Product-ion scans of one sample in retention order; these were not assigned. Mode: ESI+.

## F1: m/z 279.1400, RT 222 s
86.098; 50 | 93.072; 31 | 94.064; 32 | 94.072; 37 | 103.055; 50 | 120.082; 519 | 121.086; 41 | 154.085; 35 | 154.093; 56 | 173.051; 37 | 201.048; 999 | 202.052; 98

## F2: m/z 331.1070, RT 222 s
86.099; 999 | 86.105; 297 | 129.074; 221 | 132.103; 232 | 169.084; 232 | 172.125; 420 | 173.073; 217 | 173.125; 513 | 177.114; 273 | 180.104; 228 | 185.053; 225 | 203.056; 667 | 219.125; 235 | 225.142; 235 | 229.119; 300 | 286.156; 365 | 314.169; 251 | 314.202; 315

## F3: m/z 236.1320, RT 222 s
79.055; 131 | 105.069; 90 | 106.065; 598 | 107.072; 271 | 118.066; 120 | 124.076; 91 | 132.084; 107 | 144.084; 189 | 149.061; 536 | 152.070; 396 | 160.113; 999 | 160.121; 285 | 161.115; 115 | 172.112; 95 | 176.145; 612 | 177.093; 403 | 178.124; 259 | 208.137; 273

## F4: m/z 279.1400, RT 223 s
86.101; 55 | 93.075; 34 | 94.066; 60 | 103.056; 106 | 120.081; 999 | 121.080; 34 | 121.092; 64 | 135.086; 53 | 136.076; 50 | 154.087; 116 | 173.054; 52 | 201.047; 990 | 202.051; 122

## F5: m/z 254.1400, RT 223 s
93.069; 179 | 107.055; 182 | 109.104; 163 | 121.068; 213 | 123.115; 171 | 123.121; 356 | 125.058; 257 | 125.066; 215 | 132.085; 146 | 138.060; 240 | 140.076; 199 | 149.094; 223 | 151.113; 225 | 167.110; 999 | 169.123; 321 | 173.098; 171 | 210.113; 126 | 212.168; 307

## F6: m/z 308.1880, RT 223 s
91.054; 398 | 119.083; 404 | 121.098; 240 | 132.080; 431 | 134.096; 323 | 138.132; 734 | 145.103; 401 | 147.118; 333 | 150.089; 973 | 150.098; 999 | 163.081; 281 | 168.076; 261 | 168.105; 374 | 177.108; 309 | 191.103; 377 | 192.103; 251 | 258.152; 381 | 290.179; 330

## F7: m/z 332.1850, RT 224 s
86.097; 955 | 105.074; 223 | 116.105; 399 | 119.086; 159 | 122.062; 166 | 132.102; 378 | 149.106; 166 | 151.072; 300 | 152.070; 182 | 173.132; 999 | 176.073; 174 | 204.992; 264 | 214.123; 174 | 219.133; 210 | 259.122; 254 | 273.078; 164 | 275.155; 256 | 286.181; 233

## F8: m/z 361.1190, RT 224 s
113.062; 368 | 150.057; 353 | 152.085; 336 | 156.142; 436 | 168.110; 368 | 174.156; 452 | 177.063; 363 | 179.081; 363 | 183.131; 342 | 187.060; 757 | 244.138; 428 | 255.111; 556 | 255.122; 861 | 262.181; 368 | 273.124; 726 | 280.198; 432 | 303.144; 999 | 344.187; 568

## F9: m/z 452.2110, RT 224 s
140.074; 42 | 153.026; 46 | 192.164; 37 | 203.150; 36 | 252.207; 676 | 252.228; 52 | 253.210; 40 | 256.131; 37 | 352.222; 999 | 353.239; 108 | 381.230; 34 | 382.206; 33 | 408.247; 261 | 408.284; 35 | 409.205; 57 | 421.736; 38 | 434.228; 52 | 435.226; 63

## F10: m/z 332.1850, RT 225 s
79.059; 265 | 86.099; 433 | 98.095; 615 | 98.102; 293 | 105.068; 421 | 105.074; 432 | 132.101; 723 | 133.063; 317 | 134.094; 473 | 135.108; 293 | 153.075; 430 | 165.096; 284 | 173.124; 536 | 173.135; 999 | 230.085; 321 | 234.147; 289 | 259.120; 918 | 275.148; 941

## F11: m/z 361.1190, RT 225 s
82.067; 723 | 112.076; 448 | 113.058; 374 | 113.065; 418 | 116.108; 396 | 156.146; 459 | 164.143; 445 | 164.150; 999 | 171.106; 373 | 175.161; 408 | 180.063; 379 | 231.083; 689 | 273.120; 856 | 280.149; 390 | 280.192; 780 | 303.149; 974 | 304.158; 413 | 321.130; 436

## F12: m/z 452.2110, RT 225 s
113.063; 155 | 120.082; 129 | 140.096; 153 | 252.205; 816 | 252.217; 191 | 253.209; 169 | 265.107; 118 | 293.137; 103 | 310.132; 144 | 320.153; 137 | 352.224; 999 | 380.257; 122 | 381.251; 114 | 408.240; 183 | 408.256; 248 | 435.170; 130 | 436.178; 128 | 452.212; 620

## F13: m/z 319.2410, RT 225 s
91.053; 138 | 93.070; 222 | 98.097; 368 | 107.085; 241 | 119.088; 112 | 121.102; 651 | 131.088; 781 | 135.114; 136 | 140.073; 128 | 146.098; 147 | 149.097; 999 | 155.159; 137 | 175.107; 217 | 194.076; 124 | 245.189; 232 | 256.134; 240 | 302.248; 413 | 303.251; 134

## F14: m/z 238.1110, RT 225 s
124.075; 176 | 124.084; 53 | 125.082; 156 | 152.071; 542 | 153.079; 999 | 154.085; 140 | 220.134; 41

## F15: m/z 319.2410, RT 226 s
93.069; 125 | 98.096; 391 | 119.087; 107 | 121.099; 180 | 121.107; 103 | 123.079; 114 | 131.085; 600 | 132.090; 93 | 149.097; 999 | 150.098; 101 | 174.092; 127 | 176.114; 89 | 220.100; 117 | 220.129; 92 | 235.119; 93 | 245.193; 411 | 302.174; 98 | 302.249; 465

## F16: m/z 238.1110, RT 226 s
124.077; 162 | 124.085; 41 | 125.082; 156 | 152.072; 839 | 153.079; 999 | 154.082; 68 | 154.092; 67 | 220.137; 62

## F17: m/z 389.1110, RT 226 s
86.061; 534 | 95.087; 500 | 98.104; 491 | 105.075; 563 | 107.086; 749 | 116.108; 990 | 123.080; 964 | 133.063; 693 | 148.060; 525 | 151.074; 620 | 162.020; 947 | 165.094; 568 | 173.035; 809 | 174.146; 826 | 198.127; 999 | 227.127; 697 | 371.189; 628 | 371.238; 610

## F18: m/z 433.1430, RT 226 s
174.146; 30 | 275.113; 62 | 317.087; 79 | 371.169; 999 | 372.172; 108 | 372.190; 32 | 387.163; 379 | 415.167; 35

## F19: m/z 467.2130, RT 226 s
128.038; 66 | 266.215; 47 | 274.178; 75 | 274.192; 56 | 278.109; 55 | 293.181; 50 | 318.192; 54 | 332.183; 115 | 352.195; 67 | 362.195; 999 | 363.205; 288 | 380.210; 735 | 381.205; 61 | 390.128; 49 | 431.221; 62 | 436.185; 52 | 449.222; 331 | 449.243; 253

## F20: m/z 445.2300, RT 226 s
103.045; 167 | 105.073; 201 | 119.086; 103 | 143.092; 234 | 157.103; 104 | 161.133; 352 | 174.151; 140 | 189.164; 156 | 199.151; 167 | 217.153; 92 | 217.161; 250 | 235.181; 121 | 258.183; 142 | 276.192; 165 | 304.192; 763 | 322.202; 999 | 323.208; 141 | 340.220; 105

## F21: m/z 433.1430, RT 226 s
174.149; 50 | 275.113; 38 | 317.088; 43 | 371.168; 999 | 372.176; 131 | 387.165; 356

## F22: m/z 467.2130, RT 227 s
108.088; 73 | 116.102; 50 | 128.027; 43 | 191.077; 62 | 274.176; 74 | 318.218; 115 | 318.227; 43 | 362.199; 999 | 363.199; 175 | 380.199; 386 | 380.213; 357 | 381.201; 76 | 405.240; 61 | 410.244; 71 | 431.216; 83 | 449.225; 526 | 449.247; 171 | 450.227; 112

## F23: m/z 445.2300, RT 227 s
103.040; 136 | 105.069; 136 | 119.086; 247 | 123.085; 135 | 157.063; 197 | 157.072; 187 | 161.136; 559 | 189.167; 145 | 199.150; 470 | 217.150; 114 | 217.159; 465 | 235.167; 130 | 276.201; 126 | 304.191; 741 | 305.198; 111 | 322.202; 999 | 323.207; 143 | 409.239; 125

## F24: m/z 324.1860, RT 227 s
107.086; 134 | 112.113; 999 | 119.087; 133 | 120.084; 188 | 126.129; 605 | 133.103; 139 | 153.093; 200 | 155.070; 146 | 161.094; 126 | 161.102; 122 | 164.113; 173 | 176.109; 131 | 177.090; 133 | 182.116; 124 | 207.103; 176 | 213.117; 153 | 224.129; 238 | 242.139; 145

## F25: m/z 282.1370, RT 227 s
91.054; 197 | 93.073; 135 | 131.088; 127 | 155.074; 135 | 162.126; 195 | 162.135; 218 | 175.112; 143 | 200.148; 131 | 218.156; 371 | 218.166; 129 | 219.140; 529 | 236.165; 999 | 236.177; 421 | 246.146; 251 | 246.158; 413 | 247.184; 207 | 264.162; 158 | 264.175; 129

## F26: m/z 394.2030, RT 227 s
86.099; 159 | 119.085; 159 | 136.079; 999 | 192.142; 210 | 203.075; 245 | 211.115; 245 | 235.138; 191 | 235.150; 360 | 244.188; 701 | 244.200; 522 | 287.158; 187 | 289.110; 195 | 299.221; 206 | 309.069; 178 | 312.112; 198 | 376.271; 268 | 377.208; 187 | 394.208; 764

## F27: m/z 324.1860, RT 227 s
94.075; 145 | 96.018; 140 | 105.068; 154 | 107.085; 178 | 112.112; 999 | 113.114; 136 | 119.085; 212 | 126.128; 861 | 131.089; 122 | 144.103; 226 | 149.023; 174 | 149.096; 129 | 161.101; 194 | 200.079; 122 | 206.121; 125 | 207.101; 163 | 224.131; 151 | 307.149; 127

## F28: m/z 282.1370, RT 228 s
84.083; 76 | 93.067; 118 | 107.091; 128 | 132.088; 136 | 153.074; 113 | 159.049; 88 | 162.129; 160 | 162.138; 183 | 182.124; 97 | 191.111; 75 | 200.146; 116 | 218.153; 159 | 219.137; 82 | 221.114; 96 | 236.168; 999 | 246.151; 451 | 264.168; 73 | 265.143; 79

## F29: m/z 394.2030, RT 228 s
86.101; 184 | 113.065; 178 | 120.087; 211 | 121.064; 161 | 136.075; 263 | 150.063; 149 | 151.071; 130 | 178.160; 122 | 181.111; 128 | 211.113; 126 | 232.949; 211 | 244.185; 566 | 244.196; 999 | 245.200; 271 | 252.144; 172 | 349.155; 165 | 376.253; 265 | 376.282; 312

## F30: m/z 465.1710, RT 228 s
142.061; 76 | 205.131; 40 | 230.127; 56 | 263.118; 43 | 293.196; 50 | 338.216; 71 | 345.123; 50 | 357.139; 46 | 360.173; 39 | 363.155; 43 | 364.171; 93 | 366.237; 80 | 392.179; 47 | 406.270; 48 | 407.192; 999 | 408.190; 130 | 447.212; 46 | 447.266; 67

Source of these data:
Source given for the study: cover crops
Preparation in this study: Root exudates analyzed by UPLC coupled to Xevo G2-XS Q-TOF mass spectrometer in fast DDA mode.
Material: root exudate
Title: CoverCrop RootExudates LCMS/MS DDA
Keywords: cover crops
Repository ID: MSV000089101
